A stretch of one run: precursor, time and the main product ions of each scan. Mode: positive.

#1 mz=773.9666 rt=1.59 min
534.294,100
518.324,75
459.247,24
773.971,23
519.326,13
475.229,9
496.337,8
460.245,4
104.104,3
184.075,3
475.208,3
510.370,2
497.352,2

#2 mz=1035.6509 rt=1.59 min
1035.660,100
496.339,53
497.345,40
518.318,9
519.323,4
1013.695,4
991.673,4
1014.636,3
1013.638,3
479.339,2
787.995,2
992.655,2
184.076,2
1014.671,2
459.245,2
1015.662,1
997.690,1
534.284,1
104.110,1

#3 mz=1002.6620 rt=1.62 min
1002.658,100
991.672,45
496.340,11
518.321,7
534.292,1
459.246,1
478.330,1

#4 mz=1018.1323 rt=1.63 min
1018.134,100
496.340,24
522.355,18
184.072,8
478.331,3
518.320,2
497.345,2
519.327,2
1014.405,2
504.343,2
1014.641,1
510.360,1
991.691,1
770.460,1
104.108,1

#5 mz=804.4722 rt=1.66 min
804.481,100
518.320,69
496.336,25
774.500,18
459.252,17
104.109,14
534.306,13
522.333,11
700.296,11
184.072,11
744.327,10
641.219,9
544.328,8
497.350,8
773.973,8
675.208,7
597.216,7
550.259,7
744.418,6
518.357,5
577.160,5
520.324,5
519.341,5
515.331,5
502.342,5
582.470,3
496.325,3
595.236,2
519.320,2
515.817,2

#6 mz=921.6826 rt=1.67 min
921.691,100
426.359,48
794.477,7
518.326,5
496.352,3
519.347,2
862.515,2
544.344,2
497.351,1
496.325,1
520.319,1

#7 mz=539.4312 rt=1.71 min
521.417,100
539.424,73
504.413,53
522.420,51
503.414,50
391.355,34
485.393,27
486.408,18
497.098,16
504.382,13
349.300,13
245.223,8
468.395,8
457.408,7
521.451,7
518.325,7
458.403,6
468.377,5
104.104,5
145.098,5
279.224,5
258.108,5
392.357,5
133.097,4
366.279,4
161.131,4
343.261,4
467.376,4
467.385,4
95.089,4
534.294,4
281.238,4
263.230,4
459.302,4
149.128,4
223.067,3

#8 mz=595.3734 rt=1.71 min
536.284,100
535.283,89
184.072,83
496.333,79
577.478,65
104.105,56
522.356,50
479.264,46
535.308,29
536.256,28
432.182,27
293.174,25
416.191,21
222.968,21
147.115,16
518.317,14
559.470,14
162.950,13
104.115,13
162.941,13
256.959,13
535.372,11
478.260,10
264.164,10
450.200,10
431.181,10
390.310,9
86.094,9
534.276,7
522.322,7
185.076,7
492.273,7
491.155,7
438.209,7
420.202,6
180.956,6

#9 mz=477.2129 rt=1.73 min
435.170,100
229.001,67
477.214,51
183.040,24
379.106,17
165.030,14
417.169,7
117.011,6
147.020,4
433.801,4
82.987,3
210.991,2

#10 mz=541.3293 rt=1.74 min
541.329,100
504.344,12
104.107,8
511.796,6
457.203,5
504.277,5
184.073,4
475.224,4
339.289,4
501.232,3
321.209,3
445.202,2
523.433,2
522.352,2
505.424,2
86.098,1
162.947,1
441.207,1
500.198,1
240.099,1
506.421,1
469.416,1
316.945,1
124.999,1
523.346,1
236.982,1
502.788,1
225.184,1
309.285,1
290.923,1
481.354,1
260.924,1
258.112,1
163.017,1
59.065,1
342.664,1

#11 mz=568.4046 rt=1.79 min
510.355,100
184.072,31
568.410,12
492.342,4
509.269,2

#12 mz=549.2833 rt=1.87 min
549.291,100
184.073,18
59.063,14
531.365,12
435.167,6
490.239,6
104.107,5
493.280,3
125.002,2
185.080,2
437.195,2
532.308,2
105.112,1
119.089,1
86.098,1
546.349,1
359.189,1
229.001,1
490.260,1
489.250,1
355.281,1

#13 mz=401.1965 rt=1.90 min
401.199,100
341.183,20
319.194,9
215.089,2
59.063,2
281.174,1
162.947,1

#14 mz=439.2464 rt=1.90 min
319.195,100
379.217,18
337.205,18
439.244,14
320.197,3
135.079,2

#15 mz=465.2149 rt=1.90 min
235.147,100
331.146,56
220.126,31
237.163,23
465.221,14
281.107,13
223.148,12
313.136,12
119.086,11
197.072,11
259.015,7
299.112,5
359.195,5
236.159,5
465.208,5
145.102,5
208.128,5
207.117,5
149.053,5
167.059,5
225.067,4
131.086,4
319.208,4
409.108,3
193.099,3
206.106,3
213.047,2
205.100,2
405.205,2

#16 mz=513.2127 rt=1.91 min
457.151,100
513.215,30
184.074,3

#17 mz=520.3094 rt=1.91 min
461.242,100
184.073,91
401.196,45
104.109,30
502.325,29
358.293,13
435.158,10
416.206,10
457.155,5

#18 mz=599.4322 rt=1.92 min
319.194,100
599.435,61
337.203,19
59.063,3
539.366,2
470.234,2

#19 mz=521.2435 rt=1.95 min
401.197,100
465.177,96
473.262,49
259.014,40
461.196,34
503.411,32
510.351,29
213.049,24
184.069,23
492.339,22
448.204,19
479.215,16
104.108,15
467.380,15
195.040,15
504.258,14
327.285,12
355.279,11
349.221,9
485.403,8
510.377,7
417.220,7
504.280,6
447.162,6
409.127,6
147.021,5
83.050,5
117.014,5
447.185,5
414.760,4
402.189,4
210.053,4
327.254,4
327.271,4
221.145,3
495.222,3

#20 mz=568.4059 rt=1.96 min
510.355,100
568.407,12
184.072,12
492.344,7
104.107,3

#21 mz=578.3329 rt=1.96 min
578.336,100
88.113,21
435.173,14
510.337,8
393.085,6
518.248,4
449.137,3
518.267,2
457.256,2
449.159,2
192.957,2
184.078,2
337.017,2
491.230,1
414.165,1
413.195,1
229.001,1

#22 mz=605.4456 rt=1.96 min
325.209,100
605.443,41
501.258,7
59.066,6
384.247,5
569.430,4
574.369,3
545.352,3
189.087,2

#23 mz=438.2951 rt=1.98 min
438.299,100
266.285,31
319.196,19
420.290,13
284.296,12
378.235,8
421.359,6
239.149,5
364.267,3
421.169,3
337.207,3
133.084,2
320.192,2
395.252,1
89.062,1
155.005,1
364.247,1
421.340,1
198.051,1
403.305,1

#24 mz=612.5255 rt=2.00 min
577.482,100
559.468,23
595.490,22
279.228,4
510.358,4
541.459,4
405.374,3
612.533,3
147.117,3
511.351,3
530.367,2
165.126,2

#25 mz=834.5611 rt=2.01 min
532.336,100
473.262,19
817.325,19
435.169,12
510.345,11
451.215,9
491.243,8
504.338,8
669.210,6
774.288,5
522.349,5
451.239,5
774.512,5
714.251,4
104.106,4
548.358,4
531.301,4
530.354,4
518.384,4
730.289,3
554.305,3
532.409,3
521.381,2

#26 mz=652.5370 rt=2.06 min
652.528,100
548.306,33
596.252,20
592.342,19
184.074,13
59.063,13
570.238,9
635.368,8
617.473,7
599.462,7
492.283,6
566.319,6
219.174,5
473.270,5
592.300,5
164.118,5
549.189,5
635.346,4
635.402,4
163.128,4
534.290,4
635.501,4
596.287,4
122.096,3
570.349,3
635.471,2
634.395,2
608.296,2
592.267,2
220.182,2
451.207,2
650.466,2
632.419,2
595.259,2
548.216,2
532.329,2

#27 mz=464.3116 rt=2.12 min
464.314,100
292.301,26
447.349,18
310.311,17
446.295,14
447.237,9
429.326,6
390.272,4
411.323,4
88.113,4
356.070,4
281.044,3
171.137,3
208.029,3
133.102,3
297.079,2
223.168,2
282.053,2
343.187,2
224.066,2
447.129,1
345.219,1
84.078,1
298.077,1
73.052,1

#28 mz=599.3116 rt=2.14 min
599.312,100
531.274,100
119.087,25
69.046,16
219.170,10
411.181,9
397.205,9
133.063,8
263.130,8
235.148,3
364.219,2
111.090,2
263.116,2

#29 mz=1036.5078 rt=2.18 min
531.273,100
548.299,43
1036.509,29
397.201,7
119.084,4
411.178,3

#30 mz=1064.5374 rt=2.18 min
576.322,100
534.389,21
524.372,21
531.281,20
534.404,8
546.351,8
525.369,7
533.342,4
88.112,3
808.433,3
1048.735,3
532.336,2

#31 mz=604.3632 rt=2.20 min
604.357,100
546.346,31
487.289,14
74.098,9
263.135,6
531.291,6
119.083,4
411.181,3
73.078,1
263.162,1

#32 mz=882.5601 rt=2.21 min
394.354,100
377.327,62
195.121,36
882.572,27
532.272,17
533.275,15
531.277,11
549.310,9
550.303,9
822.547,4
546.355,3
151.094,3
548.295,2

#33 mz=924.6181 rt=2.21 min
394.351,100
377.326,59
195.121,37
924.625,11
531.271,4
546.346,3
435.373,2
376.114,2

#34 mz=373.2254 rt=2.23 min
295.195,100
313.204,38
355.219,24
373.230,11
355.289,6
338.267,6
356.118,4
264.246,4
263.237,4
98.976,2

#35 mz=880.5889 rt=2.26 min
820.567,100
531.272,80
548.302,31
624.347,18
546.356,12
623.338,11
350.324,11
880.592,11
819.557,11
562.314,10
818.563,9
151.097,7
624.182,7
622.346,6
547.337,6
821.614,5
633.469,5
119.085,5
263.129,4
546.380,4
524.361,4
307.114,4
487.267,4
397.194,4
548.360,4
818.609,3
624.306,3
624.427,3
819.588,3
548.271,2
104.108,2
133.066,2

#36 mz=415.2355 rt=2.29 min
295.194,100
313.205,31
355.214,22
373.228,8
296.201,6
119.084,3
98.975,3
331.225,3
256.968,2
374.215,2

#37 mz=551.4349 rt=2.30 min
534.291,100
295.191,71
184.073,70
521.261,54
506.356,38
507.371,36
522.270,24
313.202,24
104.106,22
185.078,22
119.087,21
507.350,20
238.169,17
120.090,11
342.309,9
444.192,8
414.203,8
439.138,7
297.130,6
237.164,6
462.194,6
542.350,5
133.065,5
181.031,5
59.066,4
175.060,4
533.458,4
478.169,3
471.324,3
195.936,3
86.097,2

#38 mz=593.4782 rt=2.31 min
593.470,100
558.467,41
557.444,13
552.428,12
544.352,12
576.476,10
279.235,7
575.467,6
295.203,5
314.203,5
199.150,4
341.252,4
339.253,4
337.205,4
287.239,3
280.236,3
576.451,3
59.065,2
97.099,2
169.104,2
557.484,2
540.442,2
471.199,1
462.378,1
416.356,1
403.350,1
403.370,1
296.199,1
173.132,1

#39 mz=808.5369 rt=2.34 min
546.353,100
547.357,42
808.536,35
487.280,28
488.286,8
543.346,7
104.108,3

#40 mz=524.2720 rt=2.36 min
184.073,100
506.361,82
104.108,32
341.305,15
125.000,11
86.098,8
522.688,8
258.110,7
447.287,6
166.062,4
60.083,2

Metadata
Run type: pooled QC
Method: positive mode
Title: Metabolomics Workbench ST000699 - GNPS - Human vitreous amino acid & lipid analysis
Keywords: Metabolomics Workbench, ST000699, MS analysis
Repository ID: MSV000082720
